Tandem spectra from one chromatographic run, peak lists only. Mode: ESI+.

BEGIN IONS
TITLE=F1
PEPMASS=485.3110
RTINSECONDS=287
84.0486 66
86.0977 13
102.0576 100
132.1149 14
226.2198 23
256.2716 80
451.4928 14
468.4707 12
468.4866 18
468.5029 12
END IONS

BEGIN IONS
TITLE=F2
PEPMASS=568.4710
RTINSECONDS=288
81.0739 8
84.0863 3
95.0879 2
102.0956 28
123.1211 14
128.1106 3
311.3027 100
312.3055 17
368.3620 72
369.3636 16
END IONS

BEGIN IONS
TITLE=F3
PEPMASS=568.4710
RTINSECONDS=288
123.1213 5
124.1229 2
128.1127 2
311.3023 100
312.3064 20
313.3070 1
368.3600 71
369.3663 12
394.3767 2
450.4519 1
END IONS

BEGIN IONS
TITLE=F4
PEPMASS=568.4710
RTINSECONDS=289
81.0749 7
84.0883 5
102.0955 34
123.1219 18
128.1114 6
311.3012 100
312.3075 12
313.3062 3
368.3622 55
369.3696 9
END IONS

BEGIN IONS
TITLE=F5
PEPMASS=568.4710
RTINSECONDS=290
84.0852 9
102.0954 41
123.1214 35
128.1071 9
311.3030 100
312.3071 22
368.3582 69
369.3651 11
390.1228 8
394.3752 7
END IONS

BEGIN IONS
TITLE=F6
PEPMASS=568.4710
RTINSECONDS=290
84.0880 14
102.0954 22
123.1192 23
128.1085 8
261.0858 7
311.3026 100
312.3066 8
368.3607 75
369.3639 18
390.1271 17
END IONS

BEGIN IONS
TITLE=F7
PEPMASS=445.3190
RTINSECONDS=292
105.0758 65
117.0748 48
129.0763 38
131.0886 47
133.1028 55
145.1082 67
157.1065 73
181.1069 100
183.1213 91
195.1243 43
END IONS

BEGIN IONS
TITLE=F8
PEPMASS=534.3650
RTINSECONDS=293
137.0736 29
147.0552 3
290.1176 5
308.1322 15
309.1286 2
392.2921 3
393.2929 1
420.2848 3
421.2854 1
534.3648 100
END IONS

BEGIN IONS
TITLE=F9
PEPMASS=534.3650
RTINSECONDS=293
137.0732 32
248.1071 2
266.1158 1
290.1164 3
308.1306 11
309.1340 1
392.2865 5
420.2852 3
516.3564 1
534.3641 100
END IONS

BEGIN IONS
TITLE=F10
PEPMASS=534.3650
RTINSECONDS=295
137.0728 34
138.0758 2
194.0473 1
248.1063 1
266.1211 2
290.1210 5
308.1286 13
392.2871 4
420.2819 3
534.3633 100
END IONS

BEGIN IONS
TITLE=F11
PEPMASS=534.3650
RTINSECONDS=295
137.0730 22
138.0773 1
248.1070 2
266.1173 1
290.1191 4
308.1281 12
309.1286 1
392.2845 3
420.2817 3
534.3611 100
END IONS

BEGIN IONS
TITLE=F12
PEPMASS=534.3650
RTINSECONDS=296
137.0732 34
138.0768 2
147.0566 1
248.1060 2
266.1201 1
290.1190 4
308.1294 12
392.2853 4
420.2805 3
534.3642 100
END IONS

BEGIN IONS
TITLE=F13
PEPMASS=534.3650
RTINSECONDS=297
137.0727 20
194.0490 1
266.1181 1
290.1174 3
308.1303 12
309.1319 1
392.2836 3
420.2788 4
516.3554 1
534.3615 100
END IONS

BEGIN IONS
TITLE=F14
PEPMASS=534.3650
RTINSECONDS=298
137.0730 29
138.0775 1
194.0483 1
248.1072 1
266.1180 1
290.1176 4
308.1305 9
392.2842 4
420.2808 5
534.3624 100
END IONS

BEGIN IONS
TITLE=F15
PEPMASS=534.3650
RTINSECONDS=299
137.0733 30
248.1066 2
266.1175 2
290.1181 4
308.1285 11
309.1288 1
392.2850 4
420.2804 7
421.2825 1
534.3622 100
END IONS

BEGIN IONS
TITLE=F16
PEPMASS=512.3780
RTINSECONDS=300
70.0692 16
84.0482 28
97.0798 5
97.1072 1
102.0593 28
115.0909 100
116.0936 4
208.1110 2
226.1214 2
268.2729 3
END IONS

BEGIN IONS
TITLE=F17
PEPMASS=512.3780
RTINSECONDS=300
70.0686 17
84.0480 29
85.0322 2
97.0808 5
102.0587 28
103.0642 2
115.0907 100
116.0934 4
226.1237 2
268.2716 4
END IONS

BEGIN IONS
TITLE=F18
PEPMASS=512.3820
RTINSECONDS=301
70.0686 18
84.0482 29
85.0504 2
97.0802 5
102.0590 35
115.0908 100
116.0937 5
208.1146 2
226.1234 2
268.2704 4
END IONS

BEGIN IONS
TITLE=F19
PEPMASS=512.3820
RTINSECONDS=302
70.0688 18
84.0482 26
97.0807 5
97.1062 2
102.0584 25
103.0628 2
115.0909 100
116.0939 3
226.1255 3
268.2705 5
END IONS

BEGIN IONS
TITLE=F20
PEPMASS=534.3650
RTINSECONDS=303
137.0737 37
138.0742 2
248.1084 2
266.1209 2
290.1167 6
308.1297 11
392.2842 4
420.2790 4
421.2823 1
534.3654 100
END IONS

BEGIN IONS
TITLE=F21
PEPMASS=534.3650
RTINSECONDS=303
137.0737 25
138.0782 1
266.1195 2
290.1180 6
308.1309 9
392.2789 2
393.2900 1
420.2794 4
421.2852 2
534.3623 100
END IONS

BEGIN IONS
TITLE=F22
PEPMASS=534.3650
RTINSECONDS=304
137.0735 44
138.0754 3
194.0487 2
248.1073 2
290.1177 3
308.1288 7
392.2854 5
393.2926 2
420.2833 6
534.3636 100
END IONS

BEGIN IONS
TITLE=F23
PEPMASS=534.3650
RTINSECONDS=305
137.0735 31
138.0751 2
248.1077 2
290.1186 4
308.1289 9
392.2847 6
393.2942 1
420.2821 5
421.2818 2
534.3616 100
END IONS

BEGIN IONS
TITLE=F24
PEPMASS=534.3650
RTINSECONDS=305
137.0732 47
138.0753 3
194.0514 1
248.1067 3
249.0941 1
290.1202 4
308.1299 8
392.2858 7
420.2805 7
534.3644 100
END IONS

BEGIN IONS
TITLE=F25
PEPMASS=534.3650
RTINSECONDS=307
137.0738 46
138.0755 2
194.0479 1
248.1062 2
266.1148 1
290.1189 4
308.1284 6
392.2847 5
420.2810 6
534.3637 100
END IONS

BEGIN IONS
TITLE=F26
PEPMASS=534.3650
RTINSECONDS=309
137.0732 38
138.0718 5
138.1294 2
249.0770 2
290.1196 5
291.1660 2
308.1286 6
392.2890 6
420.2860 4
534.3633 100
END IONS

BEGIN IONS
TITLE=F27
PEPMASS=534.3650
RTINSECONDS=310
137.0739 36
281.1587 3
290.2524 4
308.1335 9
326.9698 4
392.2878 5
420.2774 5
421.2723 4
474.8193 4
534.3607 100
END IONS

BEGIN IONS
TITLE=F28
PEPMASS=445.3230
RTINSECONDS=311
91.0547 46
93.0735 46
105.0737 100
119.0907 49
131.0909 33
145.1062 44
159.1230 39
169.1058 47
183.1216 47
199.1553 35
END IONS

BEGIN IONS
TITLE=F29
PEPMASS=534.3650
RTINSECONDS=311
123.1253 4
137.0752 47
290.1311 3
308.1190 5
308.1426 3
309.1306 3
377.2726 9
474.8152 3
491.3263 3
534.3652 100
END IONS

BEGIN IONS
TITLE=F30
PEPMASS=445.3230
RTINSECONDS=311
91.0589 59
95.0911 48
105.0742 100
119.0878 88
133.1029 43
143.0902 45
145.1074 85
169.1049 52
171.1228 65
183.1221 69
END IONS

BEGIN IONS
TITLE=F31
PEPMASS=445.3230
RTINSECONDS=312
91.0571 83
93.0749 48
105.0736 100
119.0883 72
131.0893 68
133.1035 76
143.0913 67
157.1024 71
159.1258 59
183.1247 55
END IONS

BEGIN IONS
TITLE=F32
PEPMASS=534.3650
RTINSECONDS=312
137.0730 33
152.0385 4
281.1545 4
308.1448 5
392.2970 6
421.1852 4
421.2824 9
443.7659 3
474.8107 5
534.3682 100
END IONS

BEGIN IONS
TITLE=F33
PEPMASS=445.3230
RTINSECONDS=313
91.0574 100
93.0730 46
105.0753 81
131.0930 69
145.1061 91
155.0906 56
183.1226 38
195.1229 39
211.1562 50
275.1804 50
END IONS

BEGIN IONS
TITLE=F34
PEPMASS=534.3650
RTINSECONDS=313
137.0739 36
179.0943 7
248.0960 7
249.0923 11
420.2433 5
421.2910 5
474.8143 9
474.8366 9
475.3331 6
534.3649 100
END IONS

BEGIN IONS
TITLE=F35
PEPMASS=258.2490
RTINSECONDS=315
72.0474 100
85.0543 6
85.1049 10
109.0716 8
118.9238 14
136.9407 10
146.1042 8
212.2359 21
213.2476 13
230.2562 58
END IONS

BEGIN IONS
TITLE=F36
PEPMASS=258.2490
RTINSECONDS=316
71.0893 23
72.0481 34
72.0555 14
78.0963 10
90.0582 12
212.2464 16
230.2530 100
231.2537 16
240.2414 28
241.2345 11
END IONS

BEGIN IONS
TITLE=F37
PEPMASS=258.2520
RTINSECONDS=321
62.0617 13
71.0887 33
72.0481 100
106.0850 16
118.9211 12
129.0774 13
155.0917 11
213.2462 15
230.2545 46
231.2610 11
END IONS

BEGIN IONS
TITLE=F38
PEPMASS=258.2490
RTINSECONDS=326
62.0648 7
71.0917 27
72.0470 79
73.0460 14
73.0524 8
136.9348 27
211.0902 6
212.2470 41
230.2504 100
240.2409 22
END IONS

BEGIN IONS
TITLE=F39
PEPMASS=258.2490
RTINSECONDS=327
71.0907 15
72.0480 100
72.0825 7
198.9407 10
212.2291 9
212.2425 25
213.2515 11
215.0890 15
230.2567 62
240.2378 28
END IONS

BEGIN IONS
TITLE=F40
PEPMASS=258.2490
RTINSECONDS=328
71.0871 15
71.0917 16
72.0479 100
85.1049 14
212.2383 26
230.2527 61
230.2732 13
231.2574 26
240.2381 21
241.2345 14
END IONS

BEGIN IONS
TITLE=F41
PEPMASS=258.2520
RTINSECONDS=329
71.0896 30
72.0489 38
85.1070 16
86.0642 12
90.0551 11
212.2337 13
212.2475 33
230.2571 100
231.2591 15
240.2375 29
END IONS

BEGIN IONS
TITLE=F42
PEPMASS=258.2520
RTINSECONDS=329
71.0891 30
72.0480 100
85.1052 14
212.2413 25
213.2438 13
229.0657 7
230.2558 35
232.1250 9
234.1467 7
240.2355 18
END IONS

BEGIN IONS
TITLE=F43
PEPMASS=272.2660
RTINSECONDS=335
71.0917 3
85.1077 5
86.0633 4
87.0496 7
212.2427 31
213.2489 5
230.2555 100
231.2588 12
254.2490 5
255.2625 3
END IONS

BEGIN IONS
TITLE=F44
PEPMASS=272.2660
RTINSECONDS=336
86.0633 7
86.0825 2
87.0501 3
140.0538 2
173.9344 3
212.2452 20
213.2421 2
230.2552 100
231.2541 12
254.2546 3
END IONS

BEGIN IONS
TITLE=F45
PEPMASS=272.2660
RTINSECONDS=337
62.0652 4
71.0891 4
86.0643 6
87.0473 5
91.0569 3
212.2422 26
213.2412 6
230.2560 100
231.2567 11
254.2555 3
END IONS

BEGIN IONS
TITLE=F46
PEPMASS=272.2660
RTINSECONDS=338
62.0629 2
85.1053 4
86.0642 5
87.0483 11
212.2444 42
213.2474 11
230.2547 100
231.2582 15
254.2573 8
255.2606 2
END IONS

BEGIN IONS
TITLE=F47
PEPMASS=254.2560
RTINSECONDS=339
65.0405 28
92.9677 20
120.9641 33
131.0918 27
153.0755 26
167.0923 22
169.0992 100
218.9085 73
224.0736 36
225.1668 66
END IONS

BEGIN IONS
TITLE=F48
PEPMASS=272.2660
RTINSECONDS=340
87.0499 8
140.0569 8
184.0506 6
212.2466 42
213.2387 5
213.2525 7
230.2536 100
230.2799 10
231.2656 16
254.2561 9
END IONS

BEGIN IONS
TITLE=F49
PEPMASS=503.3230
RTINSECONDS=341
125.0090 6
147.0527 6
187.0764 11
264.2732 6
269.1607 8
374.8053 6
423.7992 7
429.7900 6
499.2250 8
503.3228 100
END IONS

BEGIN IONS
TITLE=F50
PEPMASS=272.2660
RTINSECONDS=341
87.0489 12
123.0427 11
131.9294 5
145.1081 5
159.0853 5
200.0261 5
212.2407 38
230.2557 100
231.2531 5
254.2502 8
END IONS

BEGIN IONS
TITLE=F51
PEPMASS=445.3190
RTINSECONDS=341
91.0580 66
93.0734 54
105.0726 57
107.0882 65
131.0885 100
143.0916 52
169.1053 60
171.1217 52
223.1549 64
237.1644 58
END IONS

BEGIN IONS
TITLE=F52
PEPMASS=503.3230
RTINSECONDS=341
175.0827 10
268.1518 7
269.1519 9
313.1386 7
331.2416 11
379.2234 9
391.2360 6
393.1010 7
417.2943 7
503.3260 100
END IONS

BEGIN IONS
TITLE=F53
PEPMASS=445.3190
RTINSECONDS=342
79.0594 60
93.0731 66
95.0896 56
105.0740 100
109.1048 58
119.0881 63
131.0914 92
145.1040 70
183.1230 49
197.1392 51
END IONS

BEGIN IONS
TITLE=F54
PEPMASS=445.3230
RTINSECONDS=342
91.0584 81
93.0759 71
105.0745 100
119.0890 86
133.1046 54
143.0865 87
145.1057 79
183.1268 74
185.1393 53
197.1350 53
END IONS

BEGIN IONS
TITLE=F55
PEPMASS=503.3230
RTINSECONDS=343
74.0321 8
137.0655 7
197.1352 8
257.0744 24
268.1582 20
269.1464 11
352.2165 19
379.2213 14
428.7946 14
503.3262 100
END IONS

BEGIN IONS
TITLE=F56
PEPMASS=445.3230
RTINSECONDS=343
91.0576 100
93.0732 79
105.0730 55
131.0892 61
143.0841 86
145.1049 79
169.1078 62
183.1192 63
195.1224 53
196.1292 52
END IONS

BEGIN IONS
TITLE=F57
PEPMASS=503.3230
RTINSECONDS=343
108.0660 5
134.0378 8
147.0447 12
157.1083 5
268.1560 6
346.8284 6
378.0675 5
389.2340 24
459.3128 6
503.3244 100
END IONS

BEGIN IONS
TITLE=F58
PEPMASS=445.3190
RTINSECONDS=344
91.0578 45
93.0746 46
105.0746 100
117.0738 43
119.0903 39
129.0752 39
131.0905 79
143.0885 55
145.1064 44
171.1206 41
END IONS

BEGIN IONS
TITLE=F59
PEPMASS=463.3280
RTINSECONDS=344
91.0592 61
93.0738 67
95.0893 63
105.0755 94
119.0921 54
131.0908 59
143.0907 82
145.1074 100
195.1231 56
197.1459 59
END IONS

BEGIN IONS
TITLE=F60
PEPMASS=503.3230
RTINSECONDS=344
137.0750 19
185.1367 7
253.1241 10
268.1564 9
339.2462 10
347.1942 8
381.2440 8
429.8066 7
484.0316 9
503.3264 100
END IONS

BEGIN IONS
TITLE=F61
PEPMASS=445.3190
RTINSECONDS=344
91.0572 60
93.0730 58
105.0737 96
107.0889 74
119.0888 56
131.0913 56
143.0900 72
145.1056 100
157.1077 52
169.1041 82
END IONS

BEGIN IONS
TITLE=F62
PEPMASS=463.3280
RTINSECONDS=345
91.0582 66
93.0741 100
95.0857 50
105.0747 87
119.0894 55
133.1070 66
142.0783 59
145.1080 51
171.1201 46
197.1389 45
END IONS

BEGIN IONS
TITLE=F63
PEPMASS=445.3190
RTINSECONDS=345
77.0421 42
91.0575 48
105.0755 100
107.0882 35
119.0882 40
131.0885 51
145.1066 76
157.1070 51
181.1039 37
195.1248 60
END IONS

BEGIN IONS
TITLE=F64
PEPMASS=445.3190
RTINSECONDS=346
91.0586 82
93.0731 40
105.0758 75
107.0914 55
131.0917 66
143.0916 100
145.1084 59
195.1214 38
197.1414 46
223.1542 52
END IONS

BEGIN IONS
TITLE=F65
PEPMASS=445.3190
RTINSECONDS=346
91.0555 87
93.0746 96
105.0730 100
143.0883 62
145.1070 89
169.1089 54
171.1273 54
173.1342 75
181.1067 59
197.1374 53
END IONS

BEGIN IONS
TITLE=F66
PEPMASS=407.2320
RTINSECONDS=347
77.0462 21
88.0258 18
128.0523 26
138.0304 16
213.0963 81
217.1318 48
223.1524 18
363.1992 100
364.2015 23
364.3199 18
END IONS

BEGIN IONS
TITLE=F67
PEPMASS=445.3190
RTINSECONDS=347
91.0592 51
93.0730 44
105.0742 100
119.0879 72
133.1086 55
143.0884 79
145.1055 66
157.1059 38
169.1026 82
183.1185 39
END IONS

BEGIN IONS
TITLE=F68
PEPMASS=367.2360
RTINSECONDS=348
79.0621 29
91.0585 100
93.0736 31
95.0552 30
103.0586 60
105.0757 43
117.0743 37
119.0524 56
129.0739 59
145.1064 35
END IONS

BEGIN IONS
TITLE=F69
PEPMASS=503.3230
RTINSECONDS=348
109.1037 9
137.0727 20
267.1427 18
362.2240 8
389.2477 12
407.7927 13
427.7869 11
459.3332 12
462.3178 7
503.3273 100
END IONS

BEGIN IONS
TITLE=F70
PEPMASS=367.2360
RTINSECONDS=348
77.0453 34
91.0580 100
103.0603 27
105.0764 35
117.0746 27
119.0524 51
123.0459 22
143.0924 23
145.1060 18
167.0922 18
END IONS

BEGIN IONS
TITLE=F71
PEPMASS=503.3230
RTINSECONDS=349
108.0460 12
147.0472 15
192.0683 10
218.0733 9
254.1360 10
268.1414 8
268.1549 23
297.1505 10
361.2222 15
503.3248 100
END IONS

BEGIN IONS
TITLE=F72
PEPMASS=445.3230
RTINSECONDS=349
91.0563 68
117.0749 70
119.0901 64
131.0892 81
133.1062 54
143.0909 65
145.1057 100
169.1070 83
181.1086 62
197.1375 54
END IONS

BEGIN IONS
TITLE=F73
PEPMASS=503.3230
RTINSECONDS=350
134.0372 18
169.1426 8
212.0575 9
280.0241 6
371.2455 19
389.2596 10
390.2540 7
425.8008 13
459.3393 7
503.3278 100
END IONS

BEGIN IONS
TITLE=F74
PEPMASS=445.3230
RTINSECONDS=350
91.0592 98
93.0737 88
105.0737 100
117.0725 66
119.0916 63
133.1080 88
145.1076 62
155.0909 55
183.1219 61
195.1200 63
END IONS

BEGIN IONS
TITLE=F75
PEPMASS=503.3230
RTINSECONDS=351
134.0465 7
147.0461 11
165.0576 7
176.0040 19
226.1373 8
240.1149 7
264.2626 7
331.9926 7
389.2610 10
503.3250 100
END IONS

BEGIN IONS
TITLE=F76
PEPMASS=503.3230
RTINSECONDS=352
95.0534 10
111.0815 11
161.0988 9
193.0994 19
198.9679 9
269.1490 12
277.9927 19
368.2042 14
485.3137 30
503.3242 100
END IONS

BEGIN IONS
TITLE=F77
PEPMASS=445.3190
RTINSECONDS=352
91.0592 73
93.0750 70
95.0918 70
107.0908 70
131.0882 73
143.0915 61
145.1074 100
171.1217 80
195.1224 69
197.1391 79
END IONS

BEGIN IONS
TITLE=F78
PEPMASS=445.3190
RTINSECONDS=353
81.0714 34
93.0721 47
105.0732 43
119.0904 46
131.0902 34
145.1066 100
171.1212 34
183.1224 49
197.1401 49
209.1396 34
END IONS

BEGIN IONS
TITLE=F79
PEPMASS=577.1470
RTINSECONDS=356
112.0416 18
114.0411 21
121.0320 17
133.0666 38
149.0293 100
193.0540 72
226.0939 25
385.1054 50
392.4562 18
403.1568 24
END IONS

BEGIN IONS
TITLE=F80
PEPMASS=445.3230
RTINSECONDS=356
91.0589 63
93.0744 38
105.0735 73
115.0581 38
117.0724 38
131.0876 100
143.0894 74
157.1067 58
171.1202 39
181.1028 44
END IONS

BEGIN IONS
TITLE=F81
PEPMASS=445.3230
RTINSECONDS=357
91.0578 54
93.0745 79
95.0890 52
105.0739 82
119.0908 60
131.0923 44
141.0728 45
143.0897 92
145.1081 100
171.1220 77
END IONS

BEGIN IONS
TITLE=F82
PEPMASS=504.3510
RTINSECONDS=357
137.0720 19
248.1041 7
363.2456 2
391.2639 2
407.5012 3
417.2790 2
427.8015 2
486.3198 2
496.8043 3
504.3514 100
END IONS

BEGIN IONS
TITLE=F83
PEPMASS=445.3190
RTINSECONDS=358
91.0580 100
93.0730 71
95.0902 51
105.0755 71
107.0909 69
119.0908 51
131.0901 87
145.1060 54
181.1090 48
183.1165 51
END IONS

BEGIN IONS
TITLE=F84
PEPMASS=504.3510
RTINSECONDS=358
137.0742 59
210.1447 5
328.1913 4
362.2691 6
390.2725 4
391.2175 2
427.8087 5
461.3154 3
486.3374 11
504.3516 100
END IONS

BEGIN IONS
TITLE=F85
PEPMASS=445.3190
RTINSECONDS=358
91.0580 56
93.0756 85
105.0743 100
107.0903 59
119.0906 60
129.0733 78
131.0917 92
133.1051 74
145.1065 96
169.1064 62
END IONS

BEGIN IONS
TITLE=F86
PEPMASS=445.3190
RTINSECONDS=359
91.0579 93
93.0751 82
105.0743 94
119.0903 100
121.1062 70
131.0907 79
143.0903 92
145.1058 75
155.0912 79
347.8233 77
END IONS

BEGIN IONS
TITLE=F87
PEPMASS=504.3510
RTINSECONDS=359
137.0737 60
145.1084 3
186.2229 4
243.1183 10
249.1716 4
390.2646 5
407.7894 3
461.3154 3
486.3314 5
504.3520 100
END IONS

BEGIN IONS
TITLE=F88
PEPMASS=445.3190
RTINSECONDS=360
79.0599 43
91.0576 77
93.0735 53
105.0731 100
131.0902 61
143.0898 53
145.1058 54
147.1217 44
169.1070 43
209.1361 67
END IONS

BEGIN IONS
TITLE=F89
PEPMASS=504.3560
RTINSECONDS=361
86.1008 7
88.0812 7
137.0729 62
291.1294 7
376.0595 8
389.2474 7
418.0782 7
461.3072 7
492.8537 9
504.3549 100
END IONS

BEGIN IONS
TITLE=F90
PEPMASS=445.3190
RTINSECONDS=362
91.0591 84
105.0742 84
119.0926 78
121.1052 49
131.0909 91
143.0916 73
145.1062 100
171.1194 87
183.1242 59
207.1234 57
END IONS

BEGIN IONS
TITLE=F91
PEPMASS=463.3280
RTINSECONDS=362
93.0730 60
105.0711 63
107.0894 67
119.0882 54
131.0887 59
133.1077 54
145.1064 100
157.1066 74
171.1204 85
195.1184 75
END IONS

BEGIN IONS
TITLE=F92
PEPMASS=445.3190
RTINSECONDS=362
91.0573 82
93.0743 60
105.0746 94
119.0901 75
131.0896 57
133.1060 69
145.1072 100
157.1059 61
171.1203 65
237.1716 79
END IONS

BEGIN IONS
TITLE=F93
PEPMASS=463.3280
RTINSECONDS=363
91.0593 48
93.0733 46
105.0748 74
119.0904 44
131.0902 44
145.1073 100
147.1214 46
157.1067 56
183.1233 83
197.1364 41
END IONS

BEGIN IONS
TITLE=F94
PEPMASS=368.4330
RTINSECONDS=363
105.0654 4
105.0805 2
123.0838 2
143.0857 2
165.0779 2
202.0986 3
287.8515 11
308.1857 2
324.3339 3
368.4352 100
END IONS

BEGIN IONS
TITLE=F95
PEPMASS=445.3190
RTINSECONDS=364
91.0582 60
93.0734 57
105.0731 100
107.0895 40
133.1059 45
145.1045 88
159.1208 55
169.1064 52
195.1227 40
223.1500 79
END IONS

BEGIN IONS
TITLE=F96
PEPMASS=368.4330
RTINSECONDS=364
117.0708 1
135.1182 1
169.0576 1
169.1032 2
230.0719 2
269.8537 2
271.8577 2
287.8426 11
325.3402 2
368.4318 100
END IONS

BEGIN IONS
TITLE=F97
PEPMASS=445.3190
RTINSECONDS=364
91.0574 77
93.0724 44
95.0904 50
105.0733 100
131.0878 43
133.1096 60
143.0910 71
145.1054 77
155.0919 68
171.1217 47
END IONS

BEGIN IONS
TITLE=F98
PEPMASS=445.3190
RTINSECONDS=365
91.0579 93
93.0734 71
105.0726 100
107.0918 75
119.0897 91
143.0899 56
145.1062 64
157.1028 61
181.1065 51
183.1222 52
END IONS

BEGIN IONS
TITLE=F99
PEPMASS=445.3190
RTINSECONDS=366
93.0750 72
105.0737 87
119.0929 58
131.0909 58
133.1047 46
143.0917 65
145.1060 100
171.1223 45
183.1252 47
185.1392 50
END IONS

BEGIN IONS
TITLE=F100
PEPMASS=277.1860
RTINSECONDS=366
116.0626 14
132.9095 31
133.9199 32
149.9102 17
150.9189 44
167.9237 25
168.9325 41
179.1128 100
217.1667 18
235.1763 96
END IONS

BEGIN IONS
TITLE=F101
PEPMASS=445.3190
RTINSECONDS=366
91.0581 79
93.0752 69
105.0732 100
119.0906 55
129.0746 48
131.0876 82
133.1067 57
145.1066 84
157.1058 65
183.1222 52
END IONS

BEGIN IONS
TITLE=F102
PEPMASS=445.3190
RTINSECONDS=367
131.0904 71
143.0895 73
145.1053 100
157.1058 66
169.1058 46
171.1221 50
185.1390 59
195.1200 49
197.1359 58
221.1411 73
END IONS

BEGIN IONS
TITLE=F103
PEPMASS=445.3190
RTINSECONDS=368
91.0574 71
93.0733 68
105.0724 91
131.0903 87
143.0889 55
145.1072 100
157.1059 58
183.1226 68
195.1242 79
209.1388 69
END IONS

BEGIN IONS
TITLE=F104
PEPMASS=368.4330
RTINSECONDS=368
81.0721 3
107.0781 4
129.0754 3
141.0710 5
167.0929 5
169.1130 3
174.1451 3
268.9503 10
287.8631 7
368.4371 100
END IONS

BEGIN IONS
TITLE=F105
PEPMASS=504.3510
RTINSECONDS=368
137.0739 68
175.1578 5
257.2776 4
266.1099 16
297.0911 3
390.2698 5
407.9524 4
417.2839 7
487.3345 4
504.3538 100
END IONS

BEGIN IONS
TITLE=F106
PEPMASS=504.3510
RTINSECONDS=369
82.0764 4
115.0897 4
137.0726 53
147.0576 5
171.0717 4
248.1058 7
390.2693 6
408.7949 5
462.3174 3
504.3539 100
END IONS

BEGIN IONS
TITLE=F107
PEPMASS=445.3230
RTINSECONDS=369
91.0574 55
93.0747 100
105.0733 82
119.0876 66
131.0919 91
143.0914 51
145.1062 87
159.1233 53
193.1098 48
207.1167 57
END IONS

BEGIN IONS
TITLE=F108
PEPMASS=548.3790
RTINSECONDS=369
135.1195 5
137.0746 27
138.0765 3
290.1150 2
304.1372 2
308.1290 12
322.1415 2
406.3013 2
434.2950 4
548.3827 100
END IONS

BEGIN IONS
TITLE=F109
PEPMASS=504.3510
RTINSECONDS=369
137.0732 54
138.0815 4
189.1787 6
260.2424 6
390.2707 8
409.7740 4
414.3214 4
427.7971 7
487.3461 6
504.3541 100
END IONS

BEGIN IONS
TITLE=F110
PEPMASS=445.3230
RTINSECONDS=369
91.0586 94
93.0747 64
95.0891 62
105.0748 62
107.0899 69
131.0884 55
133.1077 79
143.0913 63
145.1078 100
155.0912 55
END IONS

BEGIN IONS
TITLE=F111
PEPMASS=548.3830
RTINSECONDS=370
137.0739 19
138.0814 2
266.1209 2
290.1197 4
308.1270 6
309.1367 2
406.2996 3
434.2987 3
495.8155 2
548.3776 100
END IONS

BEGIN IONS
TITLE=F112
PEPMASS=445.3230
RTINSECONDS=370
81.0743 57
91.0579 66
93.0758 98
105.0692 71
131.0903 67
133.1078 58
143.0897 82
145.1065 86
159.1248 75
183.1220 100
END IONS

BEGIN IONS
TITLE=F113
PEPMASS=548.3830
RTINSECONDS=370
137.0725 27
248.1079 3
266.1153 4
268.1348 4
290.1195 3
308.1317 11
406.2771 2
416.2762 2
434.3010 3
548.3820 100
END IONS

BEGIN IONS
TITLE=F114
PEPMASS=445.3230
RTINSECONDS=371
91.0582 100
105.0735 82
119.0901 45
131.0907 63
133.1045 55
145.1072 50
171.1209 63
181.1052 57
185.1381 56
195.1227 50
END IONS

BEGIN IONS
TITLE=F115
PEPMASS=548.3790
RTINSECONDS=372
137.0738 28
183.0812 4
189.0377 3
248.1085 2
281.1347 2
290.1178 3
304.1324 3
308.1285 5
434.2942 5
548.3811 100
END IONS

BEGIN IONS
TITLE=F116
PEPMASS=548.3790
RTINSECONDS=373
137.0755 20
157.0648 6
231.0549 9
248.1126 4
290.1160 4
304.1379 9
308.1248 4
322.1487 5
406.3083 3
548.3831 100
END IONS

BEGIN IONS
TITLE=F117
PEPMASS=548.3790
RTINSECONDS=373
137.0740 16
152.0364 5
157.0667 8
189.0409 7
231.0492 17
304.1339 5
308.1341 5
322.1500 10
406.2882 3
548.3799 100
END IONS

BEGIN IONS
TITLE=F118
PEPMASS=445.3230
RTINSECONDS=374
105.0745 100
131.0913 50
133.1057 59
143.0885 40
145.1072 69
155.0903 47
171.1229 39
183.1241 51
195.1223 52
197.1403 42
END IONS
